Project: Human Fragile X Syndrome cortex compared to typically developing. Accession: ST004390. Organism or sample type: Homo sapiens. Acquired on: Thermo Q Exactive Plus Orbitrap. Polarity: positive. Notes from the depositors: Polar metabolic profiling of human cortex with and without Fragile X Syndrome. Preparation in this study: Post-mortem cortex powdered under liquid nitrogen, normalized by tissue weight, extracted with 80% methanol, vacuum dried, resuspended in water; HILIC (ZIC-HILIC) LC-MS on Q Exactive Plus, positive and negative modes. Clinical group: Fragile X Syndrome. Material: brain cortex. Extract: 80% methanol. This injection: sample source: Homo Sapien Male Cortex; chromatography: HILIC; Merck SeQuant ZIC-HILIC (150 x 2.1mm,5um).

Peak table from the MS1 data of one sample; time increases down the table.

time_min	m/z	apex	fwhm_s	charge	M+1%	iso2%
7.93	106.087	3.9e5	13	-	-	-
7.93	236.113	2.0e5	26	-	-	-
7.93	237.163	1.5e5	7	-	-	-
7.96	284.106	5.9e5	19	-	-	-
7.96	82.014	2.8e5	75	-	-	-
8.00	249.156	5.0e5	27	-	-	-
8.03	119.090	2.8e5	10	-	-	-
8.03	264.119	2.7e5	9	-	-	-
8.03	367.065	1.6e5	9	-	-	-
8.07	664.116	2.9e5	13	-	-	-
8.15	91.055	2.7e5	17	-	-	-
8.17	135.084	5.3e5	26	-	-	-
8.17	87.079	4.6e5	26	-	-	-
8.22	72.056	6.0e5	11	-	-	-
8.26	264.143	5.3e5	23	-	-	-
8.36	666.131	5.5e5	21	-	-	-
8.36	315.115	2.8e5	9	-	-	-
8.38	152.032	3.8e5	11	-	-	-
8.41	147.094	3.6e5	7	-	-	-
8.41	112.112	2.8e5	156	-	-	-
8.41	141.139	2.3e5	30	-	-	-
8.41	244.165	2.3e5	13	-	-	-
8.41	185.032	2.1e5	10	-	-	-
8.41	147.019	1.6e5	10	-	-	-
8.41	85.042	1.6e5	16	-	-	-
8.43	194.118	4.1e5	100	-	-	-
8.43	147.059	3.7e5	4	-	-	-
8.43	147.066	3.2e5	10	-	-	-
8.43	233.113	2.4e5	26	-	-	-
8.43	102.075	2.1e5	9	-	-	-
8.43	158.081	1.8e5	6	-	-	-
8.43	294.060	1.5e5	7	-	-	-
8.45	367.149	3.3e5	14	-	-	-
8.45	225.131	2.1e5	184	-	-	-
8.45	110.027	2.0e5	9	-	-	-
8.45	147.134	1.8e5	7	-	-	-
8.48	171.076	4.4e5	16	-	-	-
8.48	301.187	2.9e5	16	-	-	-
8.48	169.986	2.5e5	17	-	-	-
8.48	184.181	2.4e5	26	-	-	-
